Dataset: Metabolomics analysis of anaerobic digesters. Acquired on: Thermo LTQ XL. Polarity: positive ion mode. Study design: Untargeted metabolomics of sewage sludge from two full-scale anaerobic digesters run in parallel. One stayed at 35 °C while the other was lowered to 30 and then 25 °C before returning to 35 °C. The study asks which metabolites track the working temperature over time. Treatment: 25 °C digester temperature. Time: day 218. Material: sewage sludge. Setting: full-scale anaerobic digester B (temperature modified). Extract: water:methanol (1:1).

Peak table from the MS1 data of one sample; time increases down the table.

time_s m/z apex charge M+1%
721 200.023 1.5e5 - -
721 406.073 4.6e4 - -
721 140.068 1.6e4 - -
723 392.095 1.5e4 - -
723 286.971 1.5e4 - -
723 260.044 9.3e3 - -
724 106.996 1.2e4 - -
724 391.224 9.5e3 - -
724 327.068 8.4e3 - -
725 77.071 1.0e4 - -
726 165.109 5.0e4 - -
726 82.026 3.9e4 - -
726 186.999 2.2e4 - -
726 105.023 2.2e4 - -
726 164.113 2.0e4 - -
726 122.945 1.4e4 - -
726 158.012 1.1e4 - -
726 146.093 1.1e4 - -
726 308.107 1.0e4 - -
726 76.503 8.7e3 - -
728 268.096 3.7e4 - -
728 375.250 1.7e4 - -
729 104.990 6.8e4 - -
729 325.072 6.5e4 - -
729 308.101 4.1e4 - -
729 76.075 2.7e4 - -
729 60.043 8.8e3 - -
729 164.947 8.6e3 - -
730 136.940 3.7e5 - -
730 81.987 6.6e4 - -
730 158.996 2.3e4 - -
730 121.974 1.5e4 - -
730 142.938 1.3e4 - -
730 188.999 1.3e4 - -
730 308.111 1.2e4 - -
730 64.018 1.2e4 - -
730 391.283 8.9e3 - -
731 118.086 1.9e4 - -
731 286.125 1.7e4 - -
731 186.990 1.4e4 - -
733 246.951 1.2e4 - -
734 118.086 1.4e4 - -
734 178.924 1.2e4 - -
734 414.321 8.7e3 - -
735 165.113 7.1e4 - -
735 326.067 6.0e4 - -
735 82.026 4.4e4 - -
735 138.938 3.7e4 - -
735 391.102 1.7e4 - -
735 140.068 1.5e4 - -
735 265.111 1.3e4 - -
735 194.558 1.2e4 - -
735 114.091 1.1e4 - -
735 384.024 1.1e4 - -
736 325.073 7.5e4 - -
736 308.101 4.8e4 - -
736 286.121 3.1e4 - -
736 386.073 2.1e4 - -
736 164.114 1.2e4 - -
736 330.064 1.2e4 - -
736 551.354 1.1e4 - -
737 286.108 4.0e4 - -
737 77.071 2.1e4 - -
737 331.077 1.4e4 - -
737 324.063 1.1e4 - -
738 96.921 5.0e4 - -
738 288.117 2.0e4 - -
738 242.962 1.1e4 - -
738 83.060 9.8e3 - -
738 283.070 7.6e3 - -
739 697.521 2.1e4 - -
739 101.071 1.9e4 - -
739 286.099 1.5e4 - -
739 217.104 1.2e4 - -
740 719.504 7.9e3 - -
741 268.097 3.1e4 - -
741 204.141 2.2e4 - -
741 289.113 1.9e4 - -
741 286.097 1.4e4 - -
741 286.254 8.8e3 - -
742 104.997 1.1e4 - -
743 104.994 3.4e4 - -
743 308.088 2.7e4 - -
743 288.117 1.7e4 - -
743 402.047 7.5e3 - -
744 165.109 4.8e4 - -
744 212.086 3.2e4 - -
744 308.104 2.3e4 - -
744 207.159 8.2e3 - -
745 140.002 2.7e4 - -
745 153.063 1.1e4 - -
745 235.092 1.0e4 - -
745 81.044 8.2e3 - -
746 122.964 5.0e4 - -
746 80.947 4.9e4 - -
746 178.125 3.7e4 - -
746 82.945 1.7e4 - -
746 90.091 1.2e4 - -
746 287.117 2.5e5 - -
746 286.128 1.5e4 - -
746 176.139 1.5e4 - -
747 165.113 6.7e4 - -
748 166.016 1.1e4 - -
749 205.082 1.2e4 - -
750 325.072 7.4e4 - -
750 451.150 3.4e4 - -
750 611.173 1.3e4 - -
750 370.295 8.1e3 - -
751 165.109 4.8e4 - -
751 105.996 1.3e4 - -
752 164.105 2.1e4 - -
752 459.634 1.4e4 - -
752 146.094 1.0e4 - -
753 219.097 2.2e4 - -
753 193.143 8.2e3 - -
754 326.067 5.4e4 - -
754 268.097 4.5e4 - -
754 610.178 1.0e4 - -
754 164.116 8.7e3 - -
754 59.062 7.4e3 - -
755 473.340 2.0e4 2 76
756 344.167 2.5e5 1 11
756 288.110 1.6e5 - -
756 594.204 4.3e4 - -
756 458.635 3.3e4 - -
756 364.091 2.9e4 - -
756 601.188 2.0e4 - -
756 146.094 1.5e4 - -
756 368.051 1.5e4 - -
756 214.083 1.4e4 - -
756 78.955 1.2e4 - -
757 450.649 6.1e4 1 25
757 82.026 2.9e4 - -
757 268.103 2.9e4 - -
757 114.091 1.4e4 - -
757 370.295 1.0e4 - -
758 325.073 7.9e4 - -
758 112.895 1.8e4 - -
758 324.076 1.8e4 - -
758 77.071 1.7e4 - -
759 101.071 2.0e4 - -
760 269.100 1.5e4 - -
761 142.947 2.9e4 - -
761 261.131 9.5e3 - -
761 165.109 7.6e4 - -
761 286.120 4.5e4 - -
761 286.107 4.4e4 - -
761 79.988 2.0e4 - -
761 222.152 1.8e4 - -
761 280.091 1.2e4 - -
762 98.918 1.6e4 - -
762 150.094 1.3e4 - -
762 375.250 1.3e4 - -
762 508.331 1.2e4 - -
762 270.094 1.1e4 - -
763 131.162 1.1e4 - -
763 452.149 1.0e4 - -
763 76.075 9.3e3 - -
764 258.110 3.6e4 - -
765 325.073 7.5e4 - -
765 288.203 2.7e4 - -
765 346.162 1.7e4 - -
765 567.328 1.4e4 - -
765 82.945 1.3e4 - -
765 205.081 7.8e3 - -
765 104.977 7.5e3 - -
766 192.141 9.4e4 - -
766 326.067 5.9e4 - -
766 96.921 4.5e4 - -
766 310.099 1.3e4 - -
766 384.025 9.6e3 - -
767 101.071 3.6e4 - -
767 386.074 1.9e4 - -
767 368.051 9.3e3 - -
768 420.279 1.6e4 - -
768 286.098 1.3e4 - -
769 80.948 2.9e4 - -
769 382.028 1.7e4 - -
770 286.100 1.2e4 - -
770 117.113 8.0e3 - -
771 165.109 8.2e4 - -
771 158.922 2.4e4 - -
771 112.896 1.9e4 - -
771 289.113 1.7e4 - -
771 78.955 1.5e4 - -
771 193.143 1.4e4 - -
772 286.128 1.3e4 - -
772 428.055 9.9e3 - -
772 305.157 9.9e3 - -
772 285.974 9.0e3 - -
772 240.015 7.5e3 - -
773 59.061 2.9e4 - -
773 308.104 1.9e4 - -
773 370.295 1.3e4 - -
773 261.130 9.3e3 - -
773 502.373 9.3e3 - -
775 170.128 3.5e4 - -
777 326.067 5.5e4 - -
777 80.947 2.8e4 - -
777 243.287 8.3e3 - -
777 124.086 7.5e3 - -
777 449.216 2.5e4 - -
777 148.060 8.6e3 - -
778 165.109 9.9e4 - -
778 455.347 1.3e4 - -
778 146.093 1.2e4 - -
779 83.060 9.4e3 - -
779 325.049 7.9e3 - -
780 82.026 2.5e4 - -
780 286.099 1.1e4 - -
781 199.180 9.3e3 - -
782 286.106 2.5e4 - -
782 146.093 1.5e4 - -
782 402.046 1.3e4 - -
782 285.973 8.2e3 - -
784 268.103 1.9e4 - -
784 289.112 1.3e4 - -
785 594.204 1.3e4 - -
785 121.969 8.3e3 - -
785 288.117 2.4e4 - -
786 153.063 8.6e3 - -
787 165.109 1.1e5 - -
787 458.347 1.2e4 - -
788 88.075 1.1e5 - -
788 178.125 5.0e4 - -
788 164.106 4.0e4 - -
788 386.073 1.7e4 - -
789 104.993 1.4e4 - -
789 207.159 1.3e4 - -
789 78.955 8.3e3 - -
790 391.284 1.5e4 - -
790 80.993 1.3e4 - -
790 166.113 1.1e4 - -
791 325.073 5.4e4 - -
791 109.075 8.2e3 - -
792 101.071 4.6e4 - -
792 77.071 1.6e4 - -
793 74.096 1.3e5 - -
793 118.086 3.1e4 - -
793 206.046 9.3e3 - -
794 507.328 2.7e4 - -
794 82.026 2.1e4 - -
794 479.279 1.5e4 - -
794 551.355 1.2e4 - -
794 131.162 1.1e4 - -
794 310.099 9.5e3 - -
794 391.224 8.1e3 - -
795 326.067 3.9e4 - -
795 286.107 3.2e4 - -
796 199.180 8.4e3 - -
797 240.015 9.0e3 - -
798 112.895 2.3e4 - -
799 274.274 9.3e3 - -
799 142.947 8.6e3 - -
800 463.302 3.8e4 - -
800 268.097 3.8e4 - -
800 117.113 1.0e4 - -
801 311.095 1.5e4 - -
801 150.094 1.4e4 - -
801 502.373 1.1e4 - -
801 451.149 9.2e3 - -
802 192.141 1.1e5 1 10
803 164.095 1.3e4 - -
804 123.091 3.0e5 - -
804 268.998 1.1e4 - -
804 289.113 1.1e4 - -
804 64.018 9.9e3 - -
804 286.098 7.5e3 - -
805 118.086 3.0e4 - -
805 136.941 8.9e3 - -
806 81.987 6.2e4 - -
806 326.068 3.0e4 - -
807 419.276 5.4e4 - -
807 309.098 5.2e4 - -
807 458.636 1.2e4 - -
807 217.104 1.2e4 - -
807 193.144 9.9e3 - -
808 96.921 3.3e4 - -
809 82.026 2.8e4 - -
809 109.076 8.1e3 - -
809 178.125 5.9e4 - -
809 176.139 2.4e4 - -
809 166.113 1.4e4 - -
809 546.399 9.1e3 - -
809 391.224 8.5e3 - -
810 195.122 9.0e3 - -
810 455.347 8.5e3 - -
810 75.717 8.3e3 - -
810 206.046 7.8e3 - -
811 464.306 1.5e4 - -
811 261.131 1.4e4 - -
812 64.016 2.6e4 - -
812 96.921 2.4e4 - -
812 286.083 1.1e4 - -
812 60.044 1.1e4 - -
812 114.892 8.9e3 - -
813 151.096 1.4e4 - -
814 325.073 3.8e4 - -
814 309.098 3.6e4 - -
814 339.971 1.6e4 - -
814 165.115 1.5e4 - -
815 213.934 1.2e4 - -
816 222.005 1.2e5 - -
816 131.117 5.7e4 - -
816 204.015 3.6e4 - -
816 184.045 2.6e4 - -
816 496.955 1.7e4 - -
816 80.993 1.7e4 - -
816 197.955 1.3e4 - -
816 81.520 1.2e4 - -
816 375.250 1.1e4 - -
817 158.012 2.4e5 - -
817 240.999 1.6e5 - -
817 338.967 1.3e5 - -
817 98.975 4.0e4 - -
817 200.018 3.7e4 - -
817 384.082 3.6e4 - -
817 436.944 2.3e4 - -
817 166.113 1.3e4 - -
817 199.982 9.3e3 - -
817 83.060 7.9e3 - -
817 420.970 2.4e4 - -
817 277.477 1.0e4 - -
817 184.971 8.0e3 - -
818 278.955 1.1e5 - -
818 159.999 1.3e4 - -
818 197.960 1.1e4 - -
818 61.047 1.1e4 - -
819 260.197 2.2e4 - -
819 158.981 1.5e4 - -
819 200.042 1.4e4 - -
819 398.988 1.4e4 - -
819 164.122 1.0e4 - -
819 102.033 8.0e3 - -
819 261.047 7.8e3 - -
820 146.094 2.7e4 - -
820 80.993 1.6e4 - -
820 200.013 1.5e4 - -
820 257.967 1.1e4 - -
820 185.021 1.1e4 - -
820 289.112 9.1e3 - -
820 139.993 9.0e3 - -
821 164.115 2.9e4 - -
821 200.016 2.2e4 - -
821 246.207 1.5e4 - -
821 164.121 1.1e4 - -
821 199.941 1.0e4 - -
821 130.059 7.5e3 - -
822 306.264 1.1e4 - -
822 131.162 9.4e3 - -
822 282.013 8.4e3 - -
823 165.109 2.5e5 - -
823 200.027 4.7e4 - -
823 286.107 1.4e4 - -
823 307.488 9.8e3 - -
824 256.946 1.0e4 - -
824 139.988 8.8e3 - -
824 280.953 8.0e3 - -
825 164.107 7.7e4 - -
825 200.019 4.1e4 1 18
825 268.103 1.8e4 - -
825 180.987 1.6e4 - -
825 305.156 1.4e4 - -
825 164.080 1.3e4 - -
825 192.052 1.3e4 - -
825 274.187 1.3e4 - -
825 391.284 1.1e4 - -
825 90.525 1.0e4 - -
825 158.996 3.9e5 - -
825 242.087 1.7e4 - -
825 218.996 1.6e4 - -
825 305.087 1.1e4 - -
826 287.116 1.1e5 - -
826 309.098 3.4e4 - -
826 164.103 3.0e4 - -
826 200.031 1.6e4 - -
827 81.987 5.0e4 - -
829 158.986 2.0e4 - -
829 324.060 1.5e4 - -
829 502.373 1.3e4 - -
829 243.287 1.0e4 - -
829 200.996 9.9e3 - -
829 289.112 9.0e3 - -
830 200.028 2.5e4 - -
830 376.932 1.1e4 - -
831 165.109 2.4e5 - -
831 164.106 7.4e4 - -
831 309.099 3.3e4 - -
831 199.001 1.9e4 - -
831 167.110 9.8e3 - -
832 158.985 3.6e4 - -
832 104.107 3.0e4 - -
832 112.895 1.9e4 - -
832 181.981 1.8e4 - -
832 139.990 1.3e4 - -
832 80.993 1.1e4 - -
832 551.354 1.1e4 - -
832 320.978 1.0e4 - -
832 157.997 7.5e3 - -
833 200.042 1.3e4 - -
